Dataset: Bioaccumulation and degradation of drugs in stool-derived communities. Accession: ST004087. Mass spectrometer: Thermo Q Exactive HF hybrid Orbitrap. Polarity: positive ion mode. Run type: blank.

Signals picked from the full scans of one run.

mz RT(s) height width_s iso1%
152.107 107 5.4e4 3 -
96.081 107 5.3e4 5 -
89.507 108 3.5e5 7 -
152.995 108 9.7e4 13 -
336.803 108 9.6e4 4 -
295.871 108 6.9e4 5 -
214.970 108 6.6e4 8 -
153.066 108 6.6e4 7 -
68.994 108 5.1e4 5 -
169.122 108 4.8e4 3 -
104.107 108 6.6e5 4 8
130.050 108 3.8e5 27 -
125.107 108 3.8e5 18 -
214.033 108 1.7e5 6 -
196.159 108 1.3e5 9 -
196.179 108 1.2e5 6 -
196.119 108 1.1e5 40 -
77.999 108 8.9e4 19 -
237.170 108 8.2e4 27 -
98.514 108 7.7e4 3 -
152.047 108 7.4e4 7 -
114.161 108 7.2e4 3 -
108.074 108 6.4e4 5 -
128.082 108 6.3e4 5 -
99.081 108 5.9e4 3 -
385.246 108 5.7e4 5 -
555.731 108 5.2e4 4 -
183.102 108 5.0e4 5 -
215.118 108 4.7e4 3 -
156.138 109 5.3e5 16 -
115.123 109 3.8e5 17 -
197.129 109 1.4e5 27 -
127.087 109 1.4e5 21 -
300.921 109 1.0e5 31 -
163.098 109 9.8e4 16 -
171.113 109 7.5e4 17 -
140.107 109 6.6e4 4 -
215.081 109 6.5e4 5 -
593.598 109 4.4e4 3 -
112.157 109 2.1e5 3 -
159.149 109 8.2e4 24 -
112.087 109 7.4e4 4 -
140.082 109 5.9e4 6 -
182.995 109 1.6e5 6 -
125.084 110 1.3e5 14 -
183.032 110 9.3e4 4 -
111.985 110 6.2e4 5 -
167.118 110 4.7e4 3 -
142.123 110 5.7e5 29 -
119.069 110 2.5e5 48 -
286.892 110 1.2e5 17 -
101.108 110 1.2e5 16 -
141.066 110 6.4e4 35 -
110.072 111 1.7e5 25 -
182.976 111 1.5e5 5 -
124.063 111 7.2e4 7 -
221.154 111 6.5e4 10 -
161.117 111 5.9e4 4 -
158.097 111 5.5e4 16 -
196.121 111 5.1e4 4 -
228.134 111 3.8e4 3 -
175.119 111 4.2e5 25 -
214.074 111 1.4e5 15 -
82.066 111 1.3e5 16 -
318.792 111 8.2e4 9 -
156.077 111 7.8e4 5 -
235.169 111 6.4e4 10 -
196.155 111 6.1e4 7 -
202.975 111 4.8e4 5 -
214.148 111 1.5e5 10 -
124.081 111 1.3e5 7 -
102.148 111 9.7e4 6 -
167.082 111 8.6e4 8 -
465.791 111 8.1e4 12 -
89.109 111 6.5e4 4 -
191.129 111 6.1e4 3 -
145.122 111 3.8e4 2 -
77.040 112 1.7e5 5 -
182.941 112 1.0e5 8 -
247.038 112 9.2e4 17 -
226.180 112 7.7e4 2 -
185.115 112 7.3e4 6 -
197.001 112 7.1e4 5 -
132.130 112 6.4e4 20 -
112.095 112 5.9e4 6 -
357.823 112 5.4e4 7 -
98.097 112 2.4e5 11 -
139.999 112 1.1e5 8 -
158.972 112 7.9e4 5 -
198.160 112 7.8e4 7 -
189.113 112 7.1e4 4 -
258.006 112 7.0e4 3 -
196.184 112 5.9e4 4 -
168.123 112 5.6e4 8 -
95.086 112 5.6e4 7 -
722.510 112 5.3e4 9 -
182.970 112 5.0e4 5 -
120.056 113 7.5e4 2 -
60.058 113 5.3e5 3 -
193.109 113 2.9e5 11 -
214.106 113 1.2e5 9 -
138.103 113 1.1e5 16 -
214.070 113 1.0e5 5 -
183.030 113 9.1e4 11 -
146.060 113 8.2e4 13 -
663.453 113 6.7e4 3 -
143.126 113 6.0e4 6 -
143.118 113 5.1e4 13 -
147.113 113 4.0e5 26 -
196.048 113 9.1e4 8 -
409.820 113 5.0e4 4 -
116.107 114 3.7e5 19 -
214.080 114 2.8e5 20 -
205.086 114 8.2e4 24 -
96.972 114 7.1e4 12 -
153.102 114 6.4e4 23 -
155.994 114 4.6e4 3 -
136.112 114 4.5e4 3 -
182.995 114 1.3e5 3 -
150.128 114 5.8e4 4 -
142.004 114 5.0e4 2 -
170.097 115 7.9e4 32 -
332.860 115 7.2e4 6 -
152.071 115 5.9e4 29 -
198.133 115 3.9e4 3 -
68.130 115 1.0e6 2 -
66.116 115 8.7e5 2 -
60.058 115 6.8e5 2 -
143.185 115 3.0e5 2 -
721.507 115 1.2e5 16 -
623.620 115 7.4e4 6 -
317.890 115 5.5e4 5 -
202.975 115 5.3e4 5 -
465.792 115 4.9e4 3 -
246.243 115 4.5e4 3 -
100.076 116 1.0e6 5 -
84.126 116 4.9e5 2 -
232.997 116 4.1e5 2 -
171.028 116 2.7e5 2 -
76.040 116 2.6e5 29 -
86.130 116 1.8e5 2 -
87.092 116 1.5e5 8 -
200.012 116 1.0e5 13 -
179.064 116 8.8e4 11 -
112.087 116 8.7e4 2 -
332.922 116 8.0e4 3 -
318.793 116 6.8e4 7 -
159.113 116 6.1e4 2 -
125.096 116 4.3e4 3 -
76.076 116 3.3e5 3 -
90.067 116 1.8e5 2 -
77.040 116 1.6e5 5 -
142.962 116 1.5e5 10 -
222.968 116 1.1e5 2 -
140.107 116 7.2e4 7 -
255.226 116 6.2e4 9 -
156.102 116 5.0e4 12 -
97.076 116 2.9e5 20 -
214.109 116 1.2e5 9 -
182.994 116 9.4e4 3 -
316.891 116 7.4e4 32 -
117.139 116 6.6e4 12 -
102.067 116 6.0e4 11 -
196.156 116 4.8e4 2 -
201.976 116 4.2e4 7 -
69.138 117 8.4e4 2 -
117.114 117 7.2e4 3 -
117.091 117 6.0e4 8 -
158.985 117 5.6e4 5 -
209.092 117 4.7e4 3 -
179.035 117 1.2e5 5 -
128.082 117 4.9e4 5 -
60.058 118 8.2e5 3 -
181.034 118 6.4e4 2 -
380.887 118 5.8e4 4 -
95.086 118 5.0e4 5 -
159.157 118 4.8e4 5 -
217.038 118 4.5e4 2 -
176.140 118 4.3e4 3 -
538.539 118 5.1e4 24 -
254.223 118 3.0e5 12 -
132.096 118 8.3e4 6 -
395.796 118 8.0e4 23 -
183.149 118 5.6e4 16 -
149.117 118 5.5e4 19 -
432.238 118 5.1e4 6 -
304.892 118 4.8e4 3 -
197.001 118 4.7e4 5 -
347.846 118 3.7e4 6 -
90.092 119 5.8e5 3 -
73.077 119 1.6e5 10 -
272.143 119 9.1e4 10 -
132.110 119 6.1e4 4 -
134.045 119 4.8e4 3 -
339.345 119 4.6e4 4 -
198.134 119 4.3e4 2 -
169.122 119 3.3e4 4 -
198.177 119 1.9e5 6 -
340.155 119 1.3e5 2 -
182.995 119 1.1e5 6 -
